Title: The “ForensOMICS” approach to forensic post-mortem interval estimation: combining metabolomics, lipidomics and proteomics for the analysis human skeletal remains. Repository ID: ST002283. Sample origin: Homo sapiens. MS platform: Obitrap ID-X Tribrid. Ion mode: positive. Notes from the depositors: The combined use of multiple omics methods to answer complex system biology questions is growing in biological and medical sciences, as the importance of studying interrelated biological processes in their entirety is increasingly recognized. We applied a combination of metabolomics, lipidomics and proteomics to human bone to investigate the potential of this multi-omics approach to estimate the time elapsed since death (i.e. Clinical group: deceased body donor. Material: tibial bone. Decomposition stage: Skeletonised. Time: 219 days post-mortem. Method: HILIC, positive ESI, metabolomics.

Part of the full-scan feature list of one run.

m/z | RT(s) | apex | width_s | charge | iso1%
580.476 | 100 | 9.0e4 | 6 | - | -
464.394 | 100 | 8.7e4 | 3 | - | -
550.466 | 100 | 7.6e4 | 5 | - | -
371.101 | 100 | 7.3e4 | 5 | - | -
442.388 | 100 | 6.5e4 | 3 | - | -
508.420 | 100 | 5.7e4 | 3 | - | -
897.663 | 100 | 5.1e4 | 4 | - | -
811.102 | 100 | 5.1e4 | 2 | - | -
470.419 | 100 | 4.9e4 | 4 | - | -
548.426 | 100 | 4.6e4 | 3 | - | -
726.606 | 100 | 1.9e5 | 5 | - | -
668.529 | 100 | 1.7e5 | 5 | - | -
858.685 | 100 | 1.7e5 | 3 | 1 | 54
580.513 | 100 | 1.5e5 | 6 | 1 | 56
499.395 | 100 | 1.5e5 | 5 | - | -
674.460 | 100 | 1.1e5 | 5 | - | -
872.700 | 100 | 9.5e4 | 3 | - | -
902.712 | 100 | 8.9e4 | 5 | - | -
425.214 | 100 | 8.7e4 | 3 | - | -
496.446 | 100 | 8.6e4 | 3 | - | -
607.041 | 100 | 7.3e4 | 3 | - | -
506.440 | 100 | 6.4e4 | 5 | - | -
483.010 | 100 | 6.3e4 | 3 | - | -
611.385 | 100 | 4.9e4 | 3 | - | -
654.514 | 101 | 2.0e5 | 6 | - | -
874.681 | 101 | 1.9e5 | 6 | - | -
888.694 | 101 | 1.8e5 | 5 | 1 | 81
587.442 | 101 | 1.5e5 | 8 | - | -
932.721 | 101 | 1.5e5 | 10 | - | -
403.232 | 101 | 1.4e5 | 4 | - | -
279.158 | 101 | 1.4e5 | 8 | - | -
369.124 | 101 | 1.2e5 | 5 | - | -
441.354 | 101 | 1.1e5 | 5 | - | -
519.404 | 101 | 8.5e4 | 6 | - | -
461.418 | 101 | 7.1e4 | 3 | - | -
993.742 | 101 | 6.9e4 | 5 | - | -
477.413 | 102 | 1.1e5 | 7 | - | -
504.882 | 102 | 9.2e4 | 5 | - | -
422.347 | 102 | 8.2e4 | 4 | - | -
149.023 | 103 | 2.1e5 | 6 | - | -
361.221 | 103 | 2.1e5 | 4 | - | -
529.405 | 103 | 1.9e5 | 6 | - | -
963.697 | 103 | 1.8e5 | 5 | 1 | 65
406.388 | 103 | 1.8e5 | 5 | - | -
919.671 | 103 | 1.8e5 | 5 | - | -
802.621 | 103 | 1.6e5 | 9 | - | -
244.190 | 103 | 1.5e5 | 5 | - | -
759.599 | 103 | 1.4e5 | 4 | - | -
491.429 | 103 | 1.3e5 | 6 | - | -
536.487 | 103 | 1.1e5 | 6 | - | -
270.278 | 103 | 1.1e5 | 5 | - | -
397.329 | 103 | 7.0e4 | 3 | - | -
193.158 | 103 | 6.6e4 | 3 | - | -
598.486 | 103 | 2.3e5 | 6 | - | -
642.512 | 103 | 1.5e5 | 6 | - | -
351.179 | 103 | 1.2e5 | 5 | - | -
173.132 | 103 | 1.2e5 | 5 | - | -
675.674 | 103 | 8.9e4 | 2 | - | -
163.075 | 103 | 8.7e4 | 4 | - | -
219.173 | 103 | 6.8e4 | 7 | - | -
492.460 | 103 | 6.5e4 | 5 | - | -
691.463 | 104 | 2.1e5 | 5 | 1 | 63
463.398 | 104 | 1.6e5 | 7 | - | -
209.153 | 104 | 1.5e5 | 8 | - | -
504.381 | 104 | 1.2e5 | 3 | - | -
431.383 | 104 | 1.0e5 | 6 | - | -
523.244 | 104 | 9.9e4 | 5 | - | -
285.205 | 104 | 5.7e4 | 3 | - | -
323.210 | 104 | 1.7e5 | 5 | - | -
133.101 | 104 | 1.1e5 | 5 | - | -
537.675 | 104 | 1.0e5 | 5 | - | -
467.278 | 104 | 8.2e4 | 3 | - | -
412.389 | 105 | 2.0e5 | 5 | - | -
284.294 | 105 | 5.9e4 | 5 | - | -
376.318 | 105 | 2.0e5 | 5 | - | -
533.716 | 105 | 1.5e5 | 5 | 3 | 64
247.189 | 105 | 1.2e5 | 5 | - | -
554.424 | 105 | 1.0e5 | 8 | - | -
339.252 | 105 | 9.5e4 | 3 | - | -
322.257 | 105 | 9.3e4 | 3 | - | -
235.168 | 105 | 9.2e4 | 6 | - | -
228.231 | 105 | 8.4e4 | 8 | - | -
198.184 | 105 | 7.7e4 | 6 | - | -
401.262 | 105 | 7.2e4 | 3 | - | -
366.284 | 106 | 1.1e5 | 6 | - | -
621.390 | 106 | 1.1e5 | 3 | - | -
289.272 | 106 | 1.0e5 | 4 | - | -
331.001 | 106 | 9.3e4 | 11 | - | -
400.305 | 106 | 2.3e5 | 5 | - | -
399.394 | 106 | 2.1e5 | 4 | - | -
727.532 | 106 | 2.0e5 | 8 | - | -
629.500 | 106 | 2.0e5 | 5 | - | -
778.043 | 106 | 1.9e5 | 5 | - | -
370.295 | 106 | 1.9e5 | 5 | - | -
294.263 | 106 | 1.8e5 | 3 | - | -
846.648 | 106 | 1.8e5 | 5 | - | -
408.331 | 106 | 1.7e5 | 6 | - | -
366.321 | 106 | 1.7e5 | 4 | - | -
747.025 | 106 | 1.7e5 | 8 | - | -
879.608 | 106 | 1.7e5 | 4 | - | -
